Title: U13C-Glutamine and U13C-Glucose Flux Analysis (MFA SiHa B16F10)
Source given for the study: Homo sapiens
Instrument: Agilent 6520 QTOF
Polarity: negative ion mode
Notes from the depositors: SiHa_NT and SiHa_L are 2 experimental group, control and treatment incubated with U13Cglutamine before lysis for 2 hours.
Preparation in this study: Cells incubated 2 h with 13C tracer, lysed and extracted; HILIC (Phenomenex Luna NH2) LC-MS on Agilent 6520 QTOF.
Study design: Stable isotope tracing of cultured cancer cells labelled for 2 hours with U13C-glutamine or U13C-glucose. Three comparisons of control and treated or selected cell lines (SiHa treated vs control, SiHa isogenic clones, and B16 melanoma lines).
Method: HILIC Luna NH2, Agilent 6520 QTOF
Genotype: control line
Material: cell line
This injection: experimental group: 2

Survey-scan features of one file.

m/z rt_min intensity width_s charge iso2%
1040.041 0.48 4.7e4 4 1 -
966.002 0.48 3.7e4 4 - -
805.985 0.48 2.8e4 4 - -
982.995 0.48 9.8e3 4 1 -
1176.235 0.48 4.6e3 4 - -
1040.042 1.65 5.4e4 4 1 -
966.002 1.65 2.8e4 4 - -
982.998 1.65 8.5e3 4 1 -
999.923 1.65 5.1e3 4 1 109
417.073 1.72 1.4e4 3 1 -
435.084 1.72 5.5e3 5 - -
1040.040 2.07 3.0e4 4 1 -
966.000 2.07 1.8e4 4 1 -
982.999 2.07 6.4e3 4 - -
1040.042 2.20 3.7e4 4 1 -
966.003 2.20 1.9e4 4 - -
982.997 2.20 6.0e3 4 - -
806.988 2.20 4.4e3 4 - -
186.973 2.30 4.9e3 31 - -
343.170 2.32 5.2e3 27 1 -
205.159 2.33 6.8e3 28 - -
474.221 2.37 6.2e3 28 - -
445.185 2.42 3.8e4 26 1 6
473.217 2.42 2.1e4 28 - -
701.590 2.48 4.9e3 13 1 35
281.248 2.48 4.6e3 16 - -
59.014 2.50 1.3e4 34 - -
239.059 2.53 1.8e4 11 1 15
223.036 2.53 1.5e4 6 - -
313.077 2.53 1.4e4 10 1 22
641.571 2.53 7.1e3 12 1 -
599.231 2.53 6.4e3 19 1 28
551.343 2.53 4.4e3 12 1 29
405.155 2.55 2.3e4 13 1 11
165.041 2.55 1.5e4 10 1 -
211.079 2.55 9.2e3 12 - -
285.098 2.55 6.9e3 16 1 -
331.267 2.57 6.7e3 12 1 12
233.154 2.57 6.2e3 10 1 -
441.132 2.57 5.7e3 16 1 57
